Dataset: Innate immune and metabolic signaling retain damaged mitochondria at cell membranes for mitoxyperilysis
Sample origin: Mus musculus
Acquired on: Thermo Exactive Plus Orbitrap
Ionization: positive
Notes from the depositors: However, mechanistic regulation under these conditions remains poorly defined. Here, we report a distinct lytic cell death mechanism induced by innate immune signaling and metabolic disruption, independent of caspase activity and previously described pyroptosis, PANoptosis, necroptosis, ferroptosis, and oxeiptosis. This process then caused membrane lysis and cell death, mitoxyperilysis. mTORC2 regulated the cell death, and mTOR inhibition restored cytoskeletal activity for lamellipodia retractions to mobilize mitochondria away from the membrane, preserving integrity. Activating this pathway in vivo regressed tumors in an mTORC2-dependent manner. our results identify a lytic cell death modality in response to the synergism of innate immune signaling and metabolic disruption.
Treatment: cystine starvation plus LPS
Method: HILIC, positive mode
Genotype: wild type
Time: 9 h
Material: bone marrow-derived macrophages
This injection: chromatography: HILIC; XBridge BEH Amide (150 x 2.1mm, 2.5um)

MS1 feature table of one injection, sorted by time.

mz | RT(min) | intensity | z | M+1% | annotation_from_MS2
197.0005 | 23.31 | 4.7e6 | 1 | 6 |
157.9745 | 24.01 | 4.9e6 | 1 | 4 |
175.9850 | 24.05 | 3.8e6 | - | - |
157.9745 | 26.01 | 3.7e6 | - | - |
343.1435 | 26.33 | 8.8e6 | 1 | 5 |
124.0242 | 28.73 | 5.0e6 | - | - |
142.0348 | 28.77 | 9.0e6 | 1 | 4 |
160.0453 | 28.77 | 3.8e6 | 1 | 13 |
155.9740 | 32.47 | 3.3e7 | 1 | 4 |
271.2623 | 36.61 | 3.5e6 | - | - | C17H35O2+
157.9745 | 36.98 | 4.1e6 | - | - |
314.3043 | 40.84 | 4.1e6 | - | - |
60.0445 | 41.74 | 3.2e7 | - | - |
85.0759 | 41.86 | 4.0e6 | 1 | 4 | C4H9N2+
155.9740 | 42.31 | 4.1e7 | 1 | 4 |
197.0005 | 42.31 | 2.3e7 | 1 | 6 |
173.9846 | 42.31 | 2.0e7 | 1 | 4 |
215.0110 | 42.31 | 7.4e6 | 1 | 6 |
139.1229 | 43.37 | 3.6e6 | 1 | 8 |
